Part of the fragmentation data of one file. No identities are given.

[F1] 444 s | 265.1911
265.1911:13 220.1332:7 176.1070:100 72.0808:27
